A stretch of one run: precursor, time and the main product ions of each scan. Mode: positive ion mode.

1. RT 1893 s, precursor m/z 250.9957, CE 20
196.9646 540
223.9763 904
241.9884 999

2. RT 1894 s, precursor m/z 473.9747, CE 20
464.9573 999

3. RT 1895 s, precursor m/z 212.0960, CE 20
212.0952 999

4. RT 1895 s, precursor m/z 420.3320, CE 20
171.1375 999

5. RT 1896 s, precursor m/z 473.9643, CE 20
464.9591 704
473.9591 999

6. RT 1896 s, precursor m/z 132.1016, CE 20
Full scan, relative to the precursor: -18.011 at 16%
86.0973 999

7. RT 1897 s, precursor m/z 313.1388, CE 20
91.0553 999
149.0222 252
311.2003 250

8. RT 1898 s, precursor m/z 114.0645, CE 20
70.0658 999
114.0672 992

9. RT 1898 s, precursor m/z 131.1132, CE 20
86.0976 999
131.1169 500

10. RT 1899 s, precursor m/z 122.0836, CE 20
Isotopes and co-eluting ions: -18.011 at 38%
122.0958 999

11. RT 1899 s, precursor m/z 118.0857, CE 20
72.0818 999

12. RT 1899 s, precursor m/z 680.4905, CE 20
607.3978 232
663.4583 999
664.4610 563
665.4670 138

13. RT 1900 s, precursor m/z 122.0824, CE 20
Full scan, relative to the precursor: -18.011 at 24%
122.0956 999

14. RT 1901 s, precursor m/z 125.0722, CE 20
125.0711 999

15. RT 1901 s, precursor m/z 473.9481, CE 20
464.9598 999

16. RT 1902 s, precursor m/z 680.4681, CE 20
607.3966 271
608.3926 105
663.4564 999
664.4589 489
665.4719 134

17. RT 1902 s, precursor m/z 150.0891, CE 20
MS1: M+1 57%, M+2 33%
150.0899 999

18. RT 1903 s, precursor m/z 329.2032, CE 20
91.0546 999

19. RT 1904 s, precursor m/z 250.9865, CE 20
196.9657 599
223.9765 999
241.9880 899
250.9886 678

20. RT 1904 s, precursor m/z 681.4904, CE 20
607.3960 217
663.4572 999
664.4564 452
665.4587 104

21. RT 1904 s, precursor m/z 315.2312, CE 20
91.0552 999
149.0227 455
315.2329 446

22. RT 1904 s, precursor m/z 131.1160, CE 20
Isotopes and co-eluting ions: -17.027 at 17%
86.0973 999
89.0721 403
131.1174 376

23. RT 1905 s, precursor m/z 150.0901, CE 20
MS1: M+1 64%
150.0916 999

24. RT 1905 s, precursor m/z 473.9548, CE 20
464.9576 760
473.9598 999

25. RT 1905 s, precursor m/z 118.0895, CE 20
72.0815 999

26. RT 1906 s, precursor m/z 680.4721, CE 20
607.3978 183
608.3943 97
663.4563 999
664.4606 446
665.4646 120

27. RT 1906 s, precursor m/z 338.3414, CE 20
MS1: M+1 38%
90.0557 968
338.3431 999

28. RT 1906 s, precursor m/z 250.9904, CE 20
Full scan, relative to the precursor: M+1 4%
196.9657 415
223.9759 999
241.9872 990
250.9869 447

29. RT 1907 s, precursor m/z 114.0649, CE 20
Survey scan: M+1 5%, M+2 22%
70.0672 703
114.0669 999

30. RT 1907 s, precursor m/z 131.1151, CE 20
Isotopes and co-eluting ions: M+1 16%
86.0973 999
89.0716 334
131.1169 323

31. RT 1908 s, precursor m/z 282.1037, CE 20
73.0290 999

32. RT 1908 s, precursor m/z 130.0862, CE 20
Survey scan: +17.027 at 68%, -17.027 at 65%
86.0974 999

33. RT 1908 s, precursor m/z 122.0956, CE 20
122.0968 999

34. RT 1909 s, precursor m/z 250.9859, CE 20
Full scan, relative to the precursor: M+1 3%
196.9646 561
223.9771 999
241.9898 908
250.9886 535

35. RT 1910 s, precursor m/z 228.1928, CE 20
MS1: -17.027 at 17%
67.0549 391
81.0704 417
95.0863 999
109.1025 605

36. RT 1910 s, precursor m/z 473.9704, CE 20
464.9571 999

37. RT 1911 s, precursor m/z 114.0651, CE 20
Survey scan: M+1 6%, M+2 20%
70.0654 677
114.0670 999

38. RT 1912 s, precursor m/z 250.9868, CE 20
196.9656 616
223.9773 999
241.9879 886
250.9879 501

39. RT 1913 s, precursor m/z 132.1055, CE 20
86.0972 999

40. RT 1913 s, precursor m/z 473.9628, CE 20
464.9583 804
473.9582 999

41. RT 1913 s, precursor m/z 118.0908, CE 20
72.0814 999

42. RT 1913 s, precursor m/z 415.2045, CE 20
119.0858 999

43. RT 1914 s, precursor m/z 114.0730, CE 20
70.0664 999

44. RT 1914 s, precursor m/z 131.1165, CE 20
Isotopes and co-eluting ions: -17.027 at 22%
86.0973 999

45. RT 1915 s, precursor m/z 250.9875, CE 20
196.9651 632
223.9765 999
241.9879 874
250.9905 528

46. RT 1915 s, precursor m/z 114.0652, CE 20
70.0662 548
114.0672 999

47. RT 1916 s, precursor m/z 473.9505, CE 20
464.9565 999

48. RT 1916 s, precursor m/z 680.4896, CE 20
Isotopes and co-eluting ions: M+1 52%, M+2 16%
607.3959 174
608.3976 137
663.4554 999
664.4622 429
665.4651 150

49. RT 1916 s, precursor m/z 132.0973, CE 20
86.0967 999

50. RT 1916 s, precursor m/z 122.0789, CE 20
122.0964 999

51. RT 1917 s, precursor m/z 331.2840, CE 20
91.0552 999
149.0224 337

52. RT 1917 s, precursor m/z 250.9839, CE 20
196.9655 629
223.9757 999
241.9882 799
250.9875 593

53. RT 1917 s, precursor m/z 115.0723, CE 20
70.0660 999
72.0814 959

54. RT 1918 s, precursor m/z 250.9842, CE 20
196.9646 655
223.9769 999
241.9876 880
250.9879 569

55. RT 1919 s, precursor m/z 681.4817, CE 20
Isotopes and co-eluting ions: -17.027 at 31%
607.3925 224
663.4562 999
664.4592 550
665.4687 140

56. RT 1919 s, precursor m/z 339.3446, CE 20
338.3418 999

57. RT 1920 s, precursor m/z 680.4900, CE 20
607.3950 234
663.4578 999
664.4624 434
665.4642 150

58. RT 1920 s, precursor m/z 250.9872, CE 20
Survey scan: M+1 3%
196.9648 716
223.9762 999
241.9871 698
250.9888 472

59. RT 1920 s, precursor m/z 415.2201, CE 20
119.0857 999

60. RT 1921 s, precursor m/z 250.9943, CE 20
196.9659 453
223.9762 999
241.9865 807

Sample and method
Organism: Homo sapiens
Instrument: Bruker Impact II QqTOF
Preparation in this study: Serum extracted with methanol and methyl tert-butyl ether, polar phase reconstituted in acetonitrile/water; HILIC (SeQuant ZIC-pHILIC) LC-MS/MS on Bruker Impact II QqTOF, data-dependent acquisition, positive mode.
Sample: method: HILIC; SeQuant ZIC-pHILIC Column; Bruker Impact II QqTOF; clinical group: compensated NAFLD-related cirrhosis; material: serum; chromatography: HILIC; SeQuant ZIC-pHILIC Column
Study: Cirrhosis-related metabolomics study
